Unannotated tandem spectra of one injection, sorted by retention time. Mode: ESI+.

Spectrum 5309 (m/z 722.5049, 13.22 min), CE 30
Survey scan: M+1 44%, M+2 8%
         m/e       Height
=========================
     59.0611         1000
     89.0601          972
    114.1086          756
    187.8333          675
    230.0910          619
    332.3984          617
    374.4494          614
    383.9172          784
    610.0385          807
    631.5472          646

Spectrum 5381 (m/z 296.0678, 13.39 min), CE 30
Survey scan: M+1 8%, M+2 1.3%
         m/e       Height
=========================
     59.0613          611
    133.0042          273
    133.9885          506
    151.0151          204
    157.0045          225
    173.0331          264
    174.0312          536
    175.0148          288
    192.0416         1000
    256.0249          287

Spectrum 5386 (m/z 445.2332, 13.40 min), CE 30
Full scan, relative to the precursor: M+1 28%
         m/e       Height
=========================
     58.0659           43
     59.0613         1000
     62.0838           40
     80.9484           57
    107.9672          123

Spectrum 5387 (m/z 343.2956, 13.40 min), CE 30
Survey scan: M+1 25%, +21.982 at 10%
         m/e       Height
=========================
     59.0613          331
     72.0498           42
     73.0524           47
     92.0765           57
    104.9923           90
    107.9670           70
    192.0415           50
    223.1522           51
    240.2320         1000
    241.2352          176

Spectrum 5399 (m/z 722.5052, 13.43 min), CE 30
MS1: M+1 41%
         m/e       Height
=========================
     59.0613          697
     89.0607          367
     92.0759         1000
    196.1787          345
    322.2712          417
    345.1752          425
    553.8484          379
    572.9576          388
    703.0466          567

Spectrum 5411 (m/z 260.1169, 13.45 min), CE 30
         m/e       Height
=========================
     98.9758         1000
    114.9830          153
    116.9861          476
    132.1384          661
    158.0126          144
    158.9725          323
    174.0310          170
    175.9853          148
    176.9829          507
    192.0416          297

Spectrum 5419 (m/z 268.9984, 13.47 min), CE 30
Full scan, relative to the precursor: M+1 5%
         m/e       Height
=========================
     59.0613          309
     62.9826          120
    104.9927         1000
    107.9673           56
    117.1388          125
    154.1201           43
    165.9652           55
    167.9644           51
    186.9952           74
    210.0084          102

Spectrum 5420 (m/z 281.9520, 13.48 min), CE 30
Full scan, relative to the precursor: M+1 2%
         m/e       Height
=========================
     98.9758          938
    104.9927         1000
    116.9861          423
    134.9964          142
    153.9672          140
    158.9732          149
    163.9686          214
    176.9834          290
    177.0431          182
    181.9787          197

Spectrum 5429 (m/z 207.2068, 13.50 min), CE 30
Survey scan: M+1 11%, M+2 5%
         m/e       Height
=========================
    104.1074         1000
    105.1107           56

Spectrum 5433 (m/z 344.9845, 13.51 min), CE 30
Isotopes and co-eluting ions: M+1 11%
         m/e       Height
=========================
     53.9816           73
     62.9825          130
    104.9927         1000
    118.1228          577
    128.9535          130
    164.9206          716
    220.9703          125
    230.2475          344
    262.9832           71
    341.7167           79

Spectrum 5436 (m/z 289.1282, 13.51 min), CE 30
         m/e       Height
=========================
     62.9825          318
     64.9783          158
    104.9928          618
    128.9541          163
    146.1534          188
    146.9124          117
    164.9208         1000
    204.9131          464
    205.9881          174
    231.0751          167

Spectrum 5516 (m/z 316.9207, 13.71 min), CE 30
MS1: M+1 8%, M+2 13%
         m/e       Height
=========================
    128.9537         1000
    138.1622          116
    153.1922          132
    163.0247          124
    180.1713          148
    295.0702          138

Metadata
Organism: Homo sapiens
MS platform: Thermo Q Exactive Orbitrap
Study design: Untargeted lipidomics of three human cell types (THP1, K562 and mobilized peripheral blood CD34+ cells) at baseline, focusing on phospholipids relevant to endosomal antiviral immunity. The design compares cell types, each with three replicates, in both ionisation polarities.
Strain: mobilized peripheral blood CD34+ cells
Material: cultured cells
Sample: group: mPB-CD34+; chromatography: Reversed phase; ACQUITY UPLC HSS T3 (150 x 2.1mm,1.8um)
Dataset: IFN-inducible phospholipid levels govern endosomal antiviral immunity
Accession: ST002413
